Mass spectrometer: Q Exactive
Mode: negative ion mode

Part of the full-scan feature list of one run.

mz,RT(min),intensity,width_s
145.984,18.49,3.4e6,9
230.936,18.49,1.1e6,33
368.885,18.49,1.0e6,25
188.940,18.51,4.6e7,35
166.958,18.51,1.7e7,38
144.976,18.51,2.7e6,35
480.854,18.51,1.0e6,26
732.096,18.51,9.7e5,17
633.298,18.51,9.0e5,19
613.302,18.51,8.5e5,22
368.385,18.53,1.6e6,26
162.960,18.53,7.5e7,16
400.869,18.53,6.4e7,26
294.904,18.53,5.7e7,30
122.968,18.53,3.6e7,39
100.986,18.53,1.6e7,22
506.833,18.53,1.5e7,26
930.695,18.53,5.8e6,23
559.816,18.53,4.8e6,22
685.780,18.53,4.8e6,19
204.971,18.53,3.1e6,31
80.012,18.53,2.8e6,23
270.943,18.53,2.6e6,29
310.936,18.53,2.2e6,28
376.908,18.53,2.1e6,26
844.729,18.53,2.0e6,22
335.900,18.53,2.0e6,29
416.900,18.53,1.7e6,26
908.713,18.53,1.4e6,25
96.988,18.53,1.4e6,36
202.953,18.53,1.4e6,35
754.089,18.53,1.4e6,17
484.851,18.53,1.3e6,21
336.901,18.53,1.1e6,26
164.978,18.53,1.1e6,36
686.282,18.53,9.4e5,15
654.791,18.53,8.6e5,22
293.920,18.53,7.7e5,26
719.768,18.53,7.5e5,23
277.925,18.53,7.2e5,26
683.445,18.53,7.1e5,18
696.775,18.53,6.5e5,12
269.959,18.53,6.4e5,32
295.406,18.53,6.3e5,20
441.865,18.55,1.2e6,26
824.730,18.56,1.1e7,23
791.745,18.56,3.0e6,20
348.388,18.56,2.1e6,24
758.760,18.56,1.1e6,26
772.251,18.56,7.4e5,19
873.385,18.56,6.8e5,15
228.932,18.58,8.0e7,32
347.887,18.58,2.3e7,26
367.883,18.58,2.1e7,26
612.800,18.58,1.7e7,25
268.925,18.58,1.5e7,29
546.825,18.58,9.1e6,26
718.765,18.58,8.3e6,23
632.796,18.58,4.6e6,21
738.761,18.58,4.1e6,23
771.749,18.58,3.3e6,22
401.872,18.58,3.1e6,26
579.812,18.58,2.7e6,21
314.900,18.58,2.6e6,24
295.907,18.58,2.0e6,29
652.792,18.58,1.9e6,26
877.714,18.58,1.8e6,19
897.710,18.58,1.5e6,22
802.742,18.58,1.2e6,20
789.410,18.58,1.2e6,17
950.695,18.58,1.1e6,16
482.872,18.58,1.0e6,26
296.908,18.58,1.0e6,28
719.267,18.58,8.6e5,23
864.725,18.58,8.3e5,25
739.263,18.58,7.4e5,25
970.690,18.58,7.4e5,25
931.699,18.58,7.1e5,20
560.318,18.58,6.5e5,18
825.232,18.58,6.2e5,19
334.897,18.60,5.3e7,29
440.861,18.60,2.5e7,26
665.781,18.60,5.4e6,21
453.851,18.60,1.9e6,23
442.866,18.60,6.7e5,25
401.371,18.61,1.8e6,25
526.829,18.61,1.3e6,22
140.978,18.61,9.8e5,41
838.064,18.61,8.9e5,16
767.419,18.61,8.4e5,28
983.680,18.61,7.0e5,25
860.054,18.61,6.8e5,25
666.283,18.63,8.3e5,17
402.873,18.63,1.1e6,29
228.920,18.63,6.1e5,31
145.984,18.66,3.5e6,23
80.012,18.68,2.8e6,6
184.968,18.68,1.2e6,38
82.975,18.68,1.0e6,12
171.961,18.68,7.3e5,33
